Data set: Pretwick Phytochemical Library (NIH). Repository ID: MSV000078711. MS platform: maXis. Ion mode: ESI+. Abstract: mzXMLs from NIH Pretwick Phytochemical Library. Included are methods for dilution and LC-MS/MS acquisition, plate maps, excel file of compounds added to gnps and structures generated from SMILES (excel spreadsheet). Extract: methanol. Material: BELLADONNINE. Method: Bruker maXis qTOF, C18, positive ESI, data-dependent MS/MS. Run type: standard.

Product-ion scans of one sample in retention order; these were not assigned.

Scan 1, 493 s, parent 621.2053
strong (>30%): 133.986 135.085 173.138 175.031 219.171 284.805 371.162 374.167 411.153 415.288 433.247 495.791 506.341 528.336 563.340 574.491 576.415 579.319 584.379 618.513 618.845 619.412

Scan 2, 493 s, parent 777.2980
strong (>30%): 151.077 191.073 193.083 221.083 222.085 239.095 247.059 249.078 265.067 265.966 267.090 268.083 551.289 663.408 664.404 665.410 775.537
medium (5-30%): 155.140 250.083 279.162 478.215 605.414

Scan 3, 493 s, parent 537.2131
strong (>30%): 145.904 156.163 171.062 172.110 182.086 197.977 230.172 255.083 265.972 271.342 284.305 320.142 332.142 350.168 371.140 387.120 489.303 516.319 534.345 534.493 534.986 535.432

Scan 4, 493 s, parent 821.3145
strong (>30%): 145.957 158.959 226.945 228.999 230.925 252.875 279.194 305.103 312.295 329.239 337.097 362.934 370.036 417.840 441.150 505.876 559.799 649.497 719.056 764.502 781.512 799.733

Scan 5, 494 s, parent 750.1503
strong (>30%): 709.377 710.384 711.375
medium (5-30%): 129.076 161.119 205.078 226.950 229.023 246.919 267.077 364.160 365.171 388.235 427.266 488.217 631.425 693.347 694.353 700.493 704.417 712.387 748.489

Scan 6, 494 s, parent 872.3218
strong (>30%): 243.103 259.096 277.104 290.186 305.097 323.112 501.323 591.313 703.433 758.505 813.605 870.610
medium (5-30%): 236.113 288.161 290.978 402.147 419.204 495.832 521.028 531.293 759.461 812.597

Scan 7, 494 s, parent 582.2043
strong (>30%): 106.950 107.974 115.111 155.058 158.079 158.959 184.881 208.882 243.939 275.152 291.879 311.196 314.356 326.296 342.262 428.311 443.796 498.019 505.343 539.331 578.664 579.317

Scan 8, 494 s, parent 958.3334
strong (>30%): 107.971 163.109 171.145 226.951 282.938 296.103 300.269 331.123 342.167 349.130 366.980 379.933 406.191 412.264 498.948 617.336 620.310 786.555 843.571 898.629 900.646 956.642

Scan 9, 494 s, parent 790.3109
strong (>30%): 121.095 150.092 197.974 226.955 252.091 259.174 265.966 329.103 335.244 409.190 436.267 437.248 465.256 516.785 548.393 566.328 621.413 678.447 705.506 729.559 735.517 787.618

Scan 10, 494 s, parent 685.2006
strong (>30%): 107.967 129.996 170.095 173.075 184.887 213.013 226.953 274.920 280.993 295.145 317.154 343.216 345.125 346.247 371.189 533.261 575.479 682.510 682.583 683.372 683.434 683.633

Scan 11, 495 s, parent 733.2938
strong (>30%): 135.004 149.051 150.056 163.113 175.955 184.893 226.951 265.969 327.840 403.722 498.223 510.294 515.252 584.384 599.000 666.581 690.975 705.548 708.299 730.513 731.506 731.566

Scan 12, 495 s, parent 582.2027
strong (>30%): 155.061 155.080 164.918 199.975 226.948 227.006 297.128 300.307 311.298 358.146 371.151 407.192 411.154 418.959 445.268 463.343 485.349 508.973 535.487 559.356 579.128 579.415

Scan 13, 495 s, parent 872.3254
strong (>30%): 213.092 259.094 290.173 305.099 319.222 323.115 347.228 362.161 531.282 537.406 554.359 591.308 644.406 651.329 698.476 760.492 811.595 812.586 812.621 813.610 815.570 870.585

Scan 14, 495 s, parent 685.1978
strong (>30%): 103.021 155.115 184.885 226.949 293.131 311.296 324.128 344.948 399.768 413.069 447.223 473.821 477.306 486.349 536.160 551.139 604.438 621.416 681.493 682.484 683.438 683.572

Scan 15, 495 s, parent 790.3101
strong (>30%): 149.092 158.975 165.936 226.947 228.954 284.812 319.142 330.161 376.185 408.193 459.248 464.264 499.748 532.649 533.380 548.400 550.406 565.433 619.410 678.437 731.754 787.509

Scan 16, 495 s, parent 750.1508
strong (>30%): 301.144 413.260 414.273 709.374 710.384 711.383 712.382
medium (5-30%): 158.956 205.088 251.096 302.141 409.150 409.295 469.313 484.963 517.812 678.782 679.456 694.364 695.345 704.977 747.596

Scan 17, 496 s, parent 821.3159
strong (>30%): 183.062 202.868 216.879 226.943 275.964 296.367 413.259 414.773 415.139 423.280 442.154 463.827 505.312 505.370 611.367 621.393 628.473 817.575 818.547 818.587 818.630 819.615

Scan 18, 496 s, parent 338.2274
strong (>30%): 95.085 97.064 97.103 100.075 107.086 109.102 111.080 111.118 114.130 121.101 123.120 125.097 135.116 142.121 149.134 153.137 205.193 212.236 321.309
medium (5-30%): 106.020 124.088 163.152

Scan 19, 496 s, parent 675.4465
strong (>30%): 321.313 338.341
medium (5-30%): 109.104 111.118 121.100 128.105 135.118 163.145 170.149 181.157 184.168 205.198 212.198 219.210 237.220 254.250 268.267 282.281 303.303 322.318 323.319 339.346

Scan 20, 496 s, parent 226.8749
strong (>30%): 104.120 115.964 116.067 116.967 130.953 153.057 159.086 167.056 168.906 179.064 183.094 184.098 185.039 185.117 188.157 196.107 197.095 198.134 198.164 210.102 210.126 225.139

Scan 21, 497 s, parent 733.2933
strong (>30%): 163.105 174.944 200.161 226.953 287.195 309.271 322.904 325.179 339.176 393.241 395.316 415.288 447.333 482.293 536.390 599.769 601.853 665.557 689.458 716.570 730.997 731.396

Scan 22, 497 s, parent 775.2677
strong (>30%): 96.009 191.831 203.061 223.193 239.095 249.081 266.084 267.081 268.086 272.142 285.108 335.220 441.306 455.154 491.264 503.890 606.409 663.411 664.419 703.012 717.508 773.691

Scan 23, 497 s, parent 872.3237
strong (>30%): 231.102 259.097 261.114 287.091 305.101 323.111 703.440 813.604 815.559
medium (5-30%): 195.085 213.089 241.084 288.163 314.130 342.128 344.148 362.153 537.394 589.365 700.470 812.604 870.607

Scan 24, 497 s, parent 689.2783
strong (>30%): 184.893 190.112 191.073 226.961 266.963 343.131 363.328 413.931 465.220 517.328 577.360 577.386 578.372 608.948 621.419 637.285 642.440 685.407 686.426 686.811 686.957 687.380

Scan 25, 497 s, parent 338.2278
strong (>30%): 95.086 97.064 97.101 100.078 107.085 109.101 111.080 114.091 121.102 123.113 125.092 128.110 135.117 136.121 139.110 149.132 163.149
medium (5-30%): 111.113 122.105 181.158 209.188 296.327

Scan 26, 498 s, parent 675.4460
strong (>30%): 135.116 321.315 338.341
medium (5-30%): 109.100 111.117 121.099 125.099 128.109 142.123 149.135 153.129 163.149 170.155 177.168 212.200 226.214 240.231 254.254 303.305 304.305 322.309 339.346

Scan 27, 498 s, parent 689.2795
strong (>30%): 465.249 577.366 685.425 686.440
medium (5-30%): 137.128 226.884 251.087 309.278 385.290 448.293 461.110 466.226 522.087 545.454 579.353 620.396 653.303 656.826 657.403 686.822 686.947 687.455

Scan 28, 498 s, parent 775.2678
strong (>30%): 158.971 193.080 215.001 222.076 234.142 239.086 249.063 265.964 267.088 269.088 283.092 341.155 495.203 553.305 590.332 646.452 663.405 665.413 684.466 715.505 773.551 773.598

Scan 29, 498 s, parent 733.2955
strong (>30%): 158.965 164.108 198.992 203.895 215.027 216.926 226.951 252.138 316.321 320.871 322.868 328.255 329.240 430.906 464.153 512.275 667.550 680.842 687.964 729.473 731.416 731.689

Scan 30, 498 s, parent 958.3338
strong (>30%): 172.918 175.959 226.956 271.096 285.110 287.077 303.128 304.158 312.165 314.175 323.139 340.159 342.178 375.944 381.856 389.177 391.707 406.187 421.264 838.627 902.630 956.645

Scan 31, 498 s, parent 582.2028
strong (>30%): 107.963 113.062 158.965 159.009 188.062 226.944 243.109 243.143 271.122 300.120 307.907 310.960 314.339 448.222 463.300 496.470 511.388 567.296 579.473 580.359 580.561 580.609

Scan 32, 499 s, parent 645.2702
strong (>30%): 121.010 135.007 137.010 157.084 173.111 226.951 235.050 240.958 249.155 285.272 330.269 371.175 497.592 509.252 545.374 562.698 567.438 577.404 624.701 642.411 642.631 643.448

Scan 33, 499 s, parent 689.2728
strong (>30%): 262.152 465.242 577.364 578.368 685.436 686.429 687.469
medium (5-30%): 107.969 184.887 216.919 239.064 281.036 282.951 321.139 429.828 447.236 559.313 594.026 616.327 620.698 680.987 685.638

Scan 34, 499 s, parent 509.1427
strong (>30%): 95.068 124.081 143.865 163.110 171.059 172.167 207.879 226.009 238.907 256.298 265.965 276.176 326.044 329.872 343.825 357.141 371.161 372.178 420.516 451.307 506.327 507.328

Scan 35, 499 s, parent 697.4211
strong (>30%): 226.953 311.294 360.317 361.329 655.315
medium (5-30%): 149.046 164.918 174.055 203.026 211.036 263.207 269.254 299.049 299.080 310.283 337.207 394.197 425.157 639.723 642.465 678.081 694.472

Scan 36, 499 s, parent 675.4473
strong (>30%): 139.147 149.099 221.976 226.946 229.143 233.231 251.093 261.080 262.078 269.881 270.981 283.008 321.313 322.317 338.344 372.206 405.856 511.369 512.171 606.897 642.914 673.479

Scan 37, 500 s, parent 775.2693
strong (>30%): 108.085 113.125 130.157 132.161 208.913 221.083 222.085 239.092 266.086 267.083 282.961 285.097 335.210 371.154 379.134 476.037 522.291 542.107 551.281 605.383 663.390 665.412

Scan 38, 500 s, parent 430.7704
strong (>30%): 126.847 158.966 309.274 311.293 387.237
medium (5-30%): 99.131 163.199 169.079 172.094 173.216 299.190 311.185 311.963 312.293 371.154 428.966 429.215 429.258

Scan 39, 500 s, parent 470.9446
strong (>30%): 116.053 172.115
medium (5-30%): 116.003 117.043 117.058 122.098 128.139 129.984 135.004 168.081 171.875 172.794 173.120 174.116 204.085 286.028 287.033 288.030 296.086 468.366 469.062 469.399

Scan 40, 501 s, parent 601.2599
strong (>30%): 129.991 177.043 207.148 226.146 262.162 265.988 267.177 311.293 337.148 379.994 401.269 447.408 465.122 506.358 552.343 555.342 563.878 597.013 598.393
medium (5-30%): 158.965 397.217 598.899

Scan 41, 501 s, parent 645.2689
strong (>30%): 121.016 121.106 122.014 137.006 148.080 170.932 171.015 219.928 240.964 263.265 371.166 373.304 391.304 476.267 577.327 584.427 624.024 642.431 642.888 642.942 643.085 643.433

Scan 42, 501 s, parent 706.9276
strong (>30%): 141.097 156.950 165.066 175.036 215.149 269.146 283.711 311.298 342.722 366.971 371.167 373.151 449.296 479.264 486.858 543.382 627.300 642.429 643.357 668.547 670.937 704.527

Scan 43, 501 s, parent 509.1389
strong (>30%): 122.094 144.080 161.015 172.121 173.161 177.088 217.104 254.907 333.151 371.160 374.239 400.186 406.995 417.221 441.270 441.300 471.100 505.329 506.335 507.327 507.389
medium (5-30%): 256.314

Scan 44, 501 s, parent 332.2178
strong (>30%): 104.059 119.080 167.991 198.994 213.149 214.135 233.086 240.264 270.090 273.177 300.151 315.189
medium (5-30%): 241.272

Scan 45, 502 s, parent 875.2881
strong (>30%): 259.096 277.107 305.102 323.111
medium (5-30%): 213.091 231.101 241.085 287.092 306.095 324.119 362.154 588.347 643.416 700.467 703.444 704.440 756.535 812.587 815.567 816.564 872.605 873.623

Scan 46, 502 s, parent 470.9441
strong (>30%): 116.054 118.045 172.116 184.887
medium (5-30%): 117.058 128.142 173.118 183.181 217.770 223.130 268.001 286.035 319.145 372.351 375.326 395.173 400.317 415.239 431.330 454.262 468.544 469.384

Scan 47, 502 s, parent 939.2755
strong (>30%): 158.119 209.005 218.929 226.952 227.025 283.265 328.142 330.164 341.020 346.157 355.079 394.105 405.362 447.753 565.439 661.393 768.517 769.549 871.618 872.598 875.562 937.656

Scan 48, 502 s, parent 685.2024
strong (>30%): 108.083 149.060 199.134 259.911 283.262 291.110 305.161 348.869 379.215 441.212 481.074 548.376 577.358 621.409 632.334 650.911 655.433 656.473 662.417 683.457
medium (5-30%): 313.294 544.993

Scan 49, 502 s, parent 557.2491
strong (>30%): 113.994 133.029 177.114 226.935 240.167 277.132 283.268 289.151 296.216 325.203 330.030 440.063 498.938 512.337 536.320 549.537 553.861 554.297 554.360 554.876 555.354 555.394

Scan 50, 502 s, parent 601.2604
strong (>30%): 158.968 163.942 176.064 197.011 204.063 235.138 243.143 287.350 299.727 303.893 537.400 570.851 571.427 573.246 579.357 582.316 598.384 598.925 599.413 599.447 599.520 599.642

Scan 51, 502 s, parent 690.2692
strong (>30%): 129.988 192.945 200.206 226.945 227.198 353.119 354.126 360.322 368.013 401.345 419.227 465.255 467.258 484.862 525.685 577.374 578.362 579.365 653.312 658.478 686.439 687.429

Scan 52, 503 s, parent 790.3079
strong (>30%): 125.132 158.962 226.956 265.954 290.811 309.137 323.120 352.136 354.130 403.241 465.243 466.247 547.281 549.403 600.412 678.452 679.434 680.467 786.587 787.026 787.633 788.529

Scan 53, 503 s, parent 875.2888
strong (>30%): 231.100 241.089 259.097 277.108 287.092 305.101 323.111 324.111 379.167 703.436 815.568 872.624 873.627
medium (5-30%): 260.096 288.097 295.118 531.294 588.355 644.420 700.466 755.538 871.595

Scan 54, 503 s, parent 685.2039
strong (>30%): 175.028 217.049 353.129 520.261 577.372 586.325 621.407 629.616 681.917 683.511 683.623
medium (5-30%): 150.063 156.071 181.046 221.040 243.119 284.820 298.271 329.258 393.905 464.497 576.876

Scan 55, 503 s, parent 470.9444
strong (>30%): 172.116 469.383
medium (5-30%): 112.008 116.054 128.144 129.989 140.139 148.175 165.002 167.968 173.120 174.115 184.882 245.814 263.156 268.006 280.802 283.779 295.026 333.086 468.201 469.316

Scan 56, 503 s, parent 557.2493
strong (>30%): 135.004 139.923 216.923 385.708 554.367 554.880 555.375
medium (5-30%): 122.092 137.110 201.993 205.111 270.962 333.086 378.720 394.367 417.213 439.918 446.841 513.239 525.280 541.723 553.889

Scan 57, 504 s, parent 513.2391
strong (>30%): 106.950 107.974 116.050 122.094 141.150 142.057 142.938 158.954 171.062 172.115 172.121 175.956 227.127 312.141 429.312 438.179 456.888 474.259 485.472 506.816 510.466 511.334

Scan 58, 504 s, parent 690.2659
strong (>30%): 129.992 226.951 309.274 393.691 403.854 465.242 577.363 579.366 686.449 687.456 687.511 688.477
medium (5-30%): 158.961 266.862 299.269 336.108 421.243 553.450 577.429 617.430 639.387 666.661

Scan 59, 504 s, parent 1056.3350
strong (>30%): 165.048 218.035 233.129 243.941 278.184 297.217 334.169 346.199 353.190 362.911 370.214 380.193 381.203 398.185 399.199 415.280 416.173 445.218 446.196 996.691 997.711 998.736

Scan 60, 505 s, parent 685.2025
strong (>30%): 149.061 167.074 175.033 175.956 221.046 228.024 234.083 239.060 311.299 331.221 353.094 459.790 465.249 495.269 552.303 577.364 599.400 629.365 647.930 663.140 669.953 681.672
